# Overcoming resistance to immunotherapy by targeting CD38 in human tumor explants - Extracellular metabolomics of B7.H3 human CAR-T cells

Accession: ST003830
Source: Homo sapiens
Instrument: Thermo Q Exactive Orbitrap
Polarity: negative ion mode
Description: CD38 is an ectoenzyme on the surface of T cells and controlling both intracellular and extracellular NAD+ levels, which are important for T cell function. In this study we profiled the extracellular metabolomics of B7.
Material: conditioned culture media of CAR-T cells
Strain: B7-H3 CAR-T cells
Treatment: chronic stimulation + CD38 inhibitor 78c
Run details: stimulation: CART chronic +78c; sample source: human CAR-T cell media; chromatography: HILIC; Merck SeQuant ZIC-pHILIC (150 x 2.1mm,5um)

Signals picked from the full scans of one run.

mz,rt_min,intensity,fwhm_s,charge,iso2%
309.099,8.32,3.4e5,9,-,-
377.063,8.32,3.3e5,6,-,-
78.919,8.34,2.9e6,5,-,-
91.022,8.34,4.4e5,74,-,-
166.034,8.34,3.9e5,9,-,-
346.117,8.34,3.8e5,7,-,-
370.140,8.35,1.7e6,9,-,-
245.114,8.35,1.5e6,9,-,-
350.090,8.35,6.6e5,10,-,-
580.258,8.35,4.0e5,54,-,-
179.019,8.35,3.7e5,14,-,-
97.004,8.35,3.3e5,9,-,-
116.071,8.37,3.0e6,14,-,-
136.033,8.37,2.6e6,7,-,-
203.053,8.37,2.0e6,10,-,-
201.040,8.37,1.8e6,31,-,-
381.085,8.37,1.5e6,10,1,-
495.116,8.37,1.4e6,10,-,-
207.068,8.37,1.1e6,13,-,-
271.959,8.37,1.0e6,12,-,-
163.061,8.37,9.4e5,10,-,-
269.961,8.37,9.1e5,13,-,-
114.031,8.37,7.0e5,20,-,-
294.082,8.37,6.7e5,12,1,-
117.036,8.37,6.5e5,23,-,-
370.014,8.37,6.0e5,9,-,-
494.119,8.37,3.4e5,12,-,-
137.072,8.37,3.2e5,10,-,-
372.012,8.39,6.2e5,8,-,-
232.924,8.39,6.1e5,8,-,-
391.116,8.39,5.0e5,7,-,-
319.078,8.39,4.3e5,26,-,-
167.082,8.39,3.7e5,14,-,-
221.051,8.39,3.5e5,6,-,-
275.088,8.39,3.3e5,12,-,-
96.985,8.39,3.3e5,52,-,-
268.930,8.39,3.2e5,10,-,-
362.026,8.39,3.2e5,12,-,-
222.764,8.39,3.2e5,14,-,-
206.071,8.39,2.9e5,13,-,-
270.945,8.41,2.8e6,10,1,91
363.022,8.41,9.6e5,15,-,-
142.917,8.41,7.9e5,9,-,-
282.975,8.41,6.9e5,7,-,-
288.992,8.41,4.2e5,8,-,-
366.969,8.41,4.2e5,7,-,-
270.928,8.41,4.1e5,8,-,-
224.940,8.41,3.9e5,12,-,-
345.074,8.41,3.7e5,11,-,-
254.881,8.41,3.7e5,9,-,-
364.971,8.41,3.6e5,8,-,-
475.110,8.41,3.5e5,9,-,-
373.069,8.41,3.4e5,9,-,-
252.883,8.41,3.2e5,8,-,-
133.014,8.43,2.3e6,31,-,-
284.049,8.43,1.6e6,10,-,-
140.919,8.43,8.7e5,10,-,-
280.977,8.43,6.9e5,8,-,-
226.938,8.43,5.6e5,9,-,-
178.815,8.43,4.4e5,8,-,-
247.994,8.43,3.8e5,7,-,-
290.990,8.43,3.7e5,8,-,-
212.056,8.45,2.8e6,10,1,-
354.109,8.45,2.0e6,8,-,-
331.053,8.45,6.3e5,7,-,-
258.945,8.45,5.8e5,10,-,-
128.983,8.45,5.4e5,31,-,-
160.025,8.45,5.0e5,49,-,-
239.030,8.45,4.6e5,8,-,-
180.813,8.45,3.3e5,7,-,-
195.810,8.47,2.1e6,13,-,-
199.805,8.47,1.5e6,11,-,-
144.030,8.47,7.3e5,15,-,-
244.948,8.47,6.3e5,11,-,-
429.068,8.47,4.6e5,7,-,-
136.891,8.47,4.5e5,10,-,-
365.083,8.47,3.8e5,9,-,-
226.012,8.47,3.6e5,5,-,-
224.980,8.47,2.9e5,6,-,-
197.808,8.49,2.8e6,10,-,-
245.043,8.49,2.0e6,10,-,-
214.956,8.49,1.4e6,8,-,-
172.072,8.49,1.0e6,8,-,-
268.017,8.49,5.5e5,13,-,-
316.981,8.49,4.8e5,16,-,-
334.991,8.49,4.2e5,5,-,-
347.042,8.49,3.4e5,6,-,-
304.680,8.49,3.0e5,6,-,-
75.009,8.51,2.3e6,7,-,-
216.954,8.51,1.5e6,8,-,-
135.022,8.51,1.1e6,6,-,-
163.031,8.51,1.0e6,5,-,-
245.125,8.51,9.3e5,9,-,-
222.999,8.51,5.9e5,6,-,-
246.964,8.51,4.9e5,8,-,-
317.109,8.51,4.3e5,15,-,-
371.028,8.51,4.2e5,8,-,-
269.014,8.53,2.5e6,11,-,-
162.839,8.53,1.4e6,14,-,-
192.988,8.53,1.2e6,8,-,-
238.007,8.53,9.7e5,10,-,-
321.044,8.53,8.8e5,10,-,-
244.966,8.53,5.1e5,8,-,-
242.950,8.53,5.1e5,8,-,-
94.979,8.53,4.1e5,6,-,-
232.051,8.53,3.9e5,9,-,-
413.036,8.53,3.4e5,6,-,-
329.072,8.55,2.9e6,9,1,-
299.062,8.55,2.7e6,7,-,-
341.018,8.55,2.1e6,9,-,-
271.066,8.55,1.9e6,7,-,-
313.023,8.55,1.7e6,8,-,-
233.047,8.55,1.4e6,8,-,-
351.054,8.55,8.9e5,9,-,-
233.077,8.55,7.9e5,15,-,-
343.033,8.55,6.3e5,8,-,-
132.868,8.55,5.4e5,17,-,-
331.088,8.55,5.0e5,8,-,-
184.986,8.55,3.6e5,9,-,-
349.039,8.57,2.0e6,7,-,-
160.842,8.57,1.7e6,14,-,-
203.036,8.57,1.2e6,8,-,-
220.983,8.57,1.2e6,9,-,-
161.026,8.57,8.6e5,8,-,-
222.980,8.57,7.4e5,6,-,-
189.021,8.57,6.6e5,11,-,-
266.930,8.57,3.8e5,8,-,-
261.042,8.57,3.7e5,10,-,-
304.048,8.57,3.6e5,13,-,-
293.068,8.58,2.7e6,9,-,-
386.089,8.58,1.6e6,7,-,-
277.037,8.58,1.0e6,11,-,-
135.037,8.58,9.9e5,10,-,-
247.026,8.58,9.7e5,6,-,-
317.032,8.58,7.9e5,20,-,-
290.056,8.58,7.8e5,7,-,-
305.032,8.58,7.2e5,13,-,-
101.004,8.58,5.5e5,8,-,-
325.058,8.58,5.3e5,8,-,-
76.763,8.58,5.1e5,7,-,-
101.003,8.58,4.0e5,9,-,-
315.093,8.60,1.9e6,6,-,-
185.009,8.60,1.5e6,10,-,-
503.142,8.60,1.4e6,5,-,-
363.037,8.60,1.4e6,7,-,-
467.102,8.60,1.2e6,5,-,-
449.074,8.60,1.1e6,6,-,-
414.085,8.60,1.0e6,6,-,-
447.061,8.60,8.4e5,6,-,-
369.013,8.60,7.9e5,10,-,-
202.035,8.60,6.3e5,40,-,-
164.836,8.60,6.3e5,13,-,-
198.040,8.60,4.5e5,17,-,-
199.024,8.60,4.5e5,13,-,-
362.041,8.60,4.3e5,6,-,-
122.025,8.60,4.3e5,22,-,-
189.040,8.62,2.1e6,8,-,-
369.121,8.62,1.8e6,6,-,-
228.993,8.62,1.7e6,7,-,-
266.998,8.62,1.3e6,16,-,-
495.096,8.62,9.3e5,5,-,-
213.052,8.62,8.9e5,5,-,-
188.056,8.62,8.4e5,9,-,-
497.112,8.62,6.7e5,9,-,-
136.877,8.62,6.7e5,7,-,-
230.066,8.62,6.3e5,10,-,-
331.067,8.62,5.8e5,13,-,-
307.084,8.62,5.6e5,10,-,-
206.030,8.62,3.6e5,6,-,-
259.046,8.64,1.3e6,9,-,-
511.128,8.64,1.1e6,5,-,-
539.122,8.64,1.1e6,6,-,-
291.065,8.64,9.5e5,6,-,-
99.009,8.64,9.4e5,21,-,-
216.050,8.64,9.3e5,7,-,-
447.031,8.64,7.8e5,7,-,-
292.067,8.64,5.6e5,8,-,-
427.053,8.64,5.1e5,7,-,-
449.029,8.64,5.1e5,8,-,-
263.040,8.64,5.0e5,7,-,-
185.056,8.64,5.0e5,21,-,-
361.057,8.64,3.9e5,7,-,-
138.875,8.64,3.6e5,7,-,-
245.077,8.66,2.5e6,10,-,-
262.056,8.66,2.3e6,6,-,-
318.010,8.66,2.0e6,8,-,-
275.053,8.66,1.5e6,20,-,-
118.051,8.66,8.9e5,7,-,-
507.055,8.66,7.8e5,8,-,-
200.020,8.66,7.4e5,8,-,-
116.035,8.66,7.2e5,6,-,-
227.067,8.66,6.7e5,5,-,-
284.125,8.66,5.3e5,6,-,-
277.050,8.66,4.5e5,7,-,-
245.030,8.66,4.4e5,6,-,-
243.050,8.66,4.1e5,7,-,-
470.082,8.66,3.8e5,6,-,-
261.072,8.68,2.1e6,11,-,-
361.007,8.68,1.2e6,15,-,-
282.033,8.68,1.2e6,11,-,-
279.072,8.68,1.2e6,15,-,-
471.079,8.68,1.2e6,11,-,-
228.064,8.68,1.2e6,24,-,-
128.029,8.68,1.1e6,16,-,-
309.045,8.68,7.4e5,18,-,-
506.058,8.68,5.0e5,6,-,-
404.084,8.68,4.4e5,6,-,-
95.014,8.68,3.3e5,8,-,-
94.925,8.70,2.2e6,30,-,-
269.087,8.70,1.9e6,11,-,-
130.889,8.70,1.6e6,7,-,-
189.051,8.70,1.4e6,13,-,-
320.062,8.70,1.2e6,9,-,-
154.998,8.70,1.2e6,36,-,-
203.103,8.70,9.1e5,8,-,-
162.049,8.70,7.9e5,15,-,-
132.886,8.70,7.2e5,11,-,-
292.103,8.70,6.5e5,7,-,-
328.061,8.70,5.9e5,22,-,-
73.029,8.70,5.7e5,16,-,-
114.028,8.70,5.4e5,9,-,-
217.082,8.72,1.1e6,10,-,-
317.062,8.72,7.4e5,7,-,-
249.061,8.72,3.9e5,11,-,-
326.064,8.74,1.8e6,13,-,-
246.057,8.74,6.8e5,30,-,-
216.045,8.74,5.7e5,8,-,-
145.008,8.76,2.8e6,7,-,-
112.999,8.76,2.1e6,14,-,-
222.991,8.76,1.5e6,7,-,-
130.889,8.76,1.4e6,15,-,-
128.892,8.76,1.4e6,13,-,-
286.911,8.76,8.5e5,8,-,-
232.924,8.76,8.2e5,7,-,-
273.072,8.76,7.2e5,7,-,-
112.040,8.76,5.2e5,55,-,-
96.922,8.76,5.0e5,26,-,-
319.078,8.76,3.7e5,8,-,-
169.061,8.76,3.6e5,9,-,-
128.038,8.78,2.8e6,6,-,-
129.055,8.78,2.4e6,19,-,-
128.041,8.78,2.2e6,6,-,-
178.051,8.78,1.8e6,21,-,-
291.035,8.78,7.0e5,7,-,-
210.932,8.78,6.8e5,11,-,-
199.048,8.78,4.8e5,11,-,-
196.986,8.79,2.0e6,11,-,-
208.934,8.79,1.7e6,18,-,-
285.025,8.79,1.4e6,16,-,-
332.067,8.79,1.3e6,10,-,-
233.043,8.79,1.0e6,9,-,-
534.218,8.79,9.8e5,14,-,-
198.982,8.79,6.3e5,10,-,-
257.030,8.79,5.2e5,11,-,-
126.998,8.79,4.7e5,21,-,-
202.072,8.79,3.8e5,9,-,-
237.124,8.81,1.3e6,29,-,-
160.025,8.81,8.2e5,19,-,-
215.049,8.83,2.1e6,19,-,-
166.009,8.83,1.9e6,18,-,-
70.946,8.83,1.2e6,13,-,-
125.001,8.83,1.2e6,22,-,-
249.024,8.83,9.5e5,9,-,-
237.061,8.83,9.1e5,10,-,-
102.019,8.83,8.6e5,18,-,-
182.046,8.83,7.8e5,9,-,-
857.854,8.83,6.9e5,11,-,-
156.030,8.83,6.7e5,23,-,-
91.739,8.83,4.9e5,21,-,-
192.066,8.85,3.0e6,18,-,-
158.082,8.85,2.7e6,18,-,-
214.049,8.85,2.3e6,22,-,-
128.030,8.85,2.1e6,14,-,-
187.024,8.85,2.1e6,8,-,-
142.051,8.85,1.7e6,21,-,-
176.043,8.85,1.5e6,9,-,-
112.015,8.85,1.3e6,13,-,-
363.037,8.85,1.1e6,9,-,-
116.035,8.85,1.0e6,15,-,-
129.032,8.85,1.0e6,23,-,-
173.045,8.85,7.4e5,9,-,-
112.988,8.85,6.3e5,11,-,-
140.035,8.85,5.6e5,82,-,-
130.957,8.85,5.3e5,22,-,-
130.062,8.87,2.6e6,7,-,-
215.010,8.87,1.4e6,13,-,-
391.032,8.87,1.2e6,5,-,-
212.021,8.87,1.2e6,13,-,-
141.019,8.87,8.4e5,14,-,-
190.039,8.87,8.4e5,7,-,-
217.021,8.89,3.1e6,16,-,-
88.004,8.89,2.7e6,29,-,-
151.026,8.89,2.7e6,17,-,-
174.045,8.89,2.3e6,9,-,-
291.072,8.89,1.5e6,11,-,-
275.040,8.89,1.4e6,23,-,-
231.051,8.89,1.3e6,10,-,-
155.059,8.89,1.1e6,15,-,-
291.083,8.89,9.8e5,8,-,-
74.025,8.89,9.7e5,9,-,-
166.039,8.89,9.4e5,10,-,-
280.049,8.89,8.2e5,13,-,-
371.083,8.89,8.0e5,8,-,-
857.352,8.89,7.7e5,13,-,-
153.030,8.89,7.7e5,19,-,-
110.072,8.89,6.8e5,10,-,-
246.061,8.89,6.7e5,17,-,-
74.940,8.89,6.1e5,13,-,-
199.019,8.91,2.7e6,23,-,-
123.061,8.91,2.6e6,9,-,-
183.006,8.91,1.9e6,14,-,-
801.835,8.91,1.7e6,7,2,-
305.051,8.91,1.4e6,15,-,-
158.046,8.91,1.0e6,23,-,-
218.103,8.91,8.6e5,18,-,-
84.951,8.91,7.5e5,17,-,-
234.062,8.91,6.7e5,24,-,-
152.035,8.91,6.4e5,21,-,-
489.843,8.91,6.3e5,11,-,-
162.012,8.91,6.2e5,9,-,-
217.115,8.91,5.9e5,10,-,-
114.019,8.91,5.7e5,11,-,-
103.999,8.91,5.4e5,9,-,-
130.062,8.93,3.1e6,6,-,-
72.943,8.93,2.2e6,13,-,-
391.088,8.93,1.6e6,11,-,-
176.056,8.93,1.3e6,9,-,-
168.024,8.93,1.2e6,10,-,-
217.015,8.93,1.1e6,22,-,-
146.046,8.93,1.1e6,11,-,-
229.083,8.93,1.1e6,13,-,-
213.017,8.93,9.3e5,22,-,-
133.050,8.93,7.5e5,13,-,-
208.985,8.93,7.3e5,18,-,-
170.046,8.93,6.5e5,15,-,-
195.077,8.93,6.0e5,9,-,-
439.148,8.95,1.9e6,13,-,-
214.947,8.95,1.9e6,16,-,-
228.993,8.95,1.7e6,13,-,-
194.049,8.95,1.1e6,8,-,-
248.069,8.95,1.1e6,9,-,-
218.039,8.95,9.0e5,23,-,-
185.003,8.95,6.2e5,15,-,-
216.944,8.95,6.1e5,9,-,-
175.044,8.95,5.2e5,16,-,-
82.954,8.97,2.3e6,15,-,-
369.110,8.97,1.8e6,23,-,-
162.077,8.97,1.4e6,10,-,-
263.096,8.97,1.2e6,10,-,-
215.054,8.97,1.1e6,8,-,-
165.028,8.97,9.3e5,13,-,-
198.025,8.97,8.2e5,22,-,-
139.051,8.97,5.7e5,17,-,-
324.065,8.97,5.3e5,10,-,-
403.082,8.99,1.6e6,26,-,-
316.026,8.99,1.2e6,11,-,-
318.010,8.99,1.1e6,6,-,-
343.042,8.99,8.1e5,15,-,-
144.066,8.99,7.5e5,24,-,-
179.020,8.99,7.3e5,10,-,-
383.100,9.00,2.3e6,11,-,-
364.056,9.00,1.4e6,7,-,-
155.011,9.00,1.0e6,33,-,-
337.105,9.00,9.1e5,8,-,-
387.060,9.00,8.9e5,9,-,-
191.037,9.00,5.6e5,11,-,-
269.013,9.02,2.7e6,11,-,-
197.808,9.02,2.1e6,9,-,-
345.104,9.02,2.1e6,10,-,-
331.088,9.02,1.9e6,7,-,-
335.042,9.02,1.0e6,8,-,-
336.062,9.02,9.7e5,8,-,-
268.017,9.02,7.8e5,10,-,-
202.072,9.02,5.8e5,11,-,-
151.051,9.02,5.1e5,14,-,-
307.113,9.04,2.7e6,17,-,-
527.122,9.04,1.9e6,7,-,-
159.030,9.04,1.8e6,14,-,-
222.999,9.04,1.6e6,9,-,-
309.063,9.04,1.6e6,8,-,-
195.810,9.04,1.3e6,11,-,-
92.047,9.04,1.3e6,9,-,-
172.061,9.04,1.0e6,15,-,-
199.805,9.04,8.6e5,11,-,-
368.088,9.04,8.5e5,5,-,-
148.043,9.04,4.5e5,26,-,-
457.063,9.04,4.3e5,15,-,-
227.115,9.06,2.6e6,11,-,-
532.155,9.06,2.1e6,11,-,-
178.072,9.06,6.0e5,15,-,-
371.100,9.06,5.9e5,10,-,-
180.066,9.06,5.6e5,14,-,-
310.123,9.06,4.1e5,7,-,-
151.061,9.06,3.5e5,13,-,-
310.114,9.08,3.1e6,10,-,-
84.009,9.08,2.0e6,21,-,-
131.054,9.08,1.7e6,9,-,-
164.071,9.08,1.6e6,24,-,-
122.061,9.08,1.4e6,9,-,-
449.077,9.08,1.3e6,13,-,-
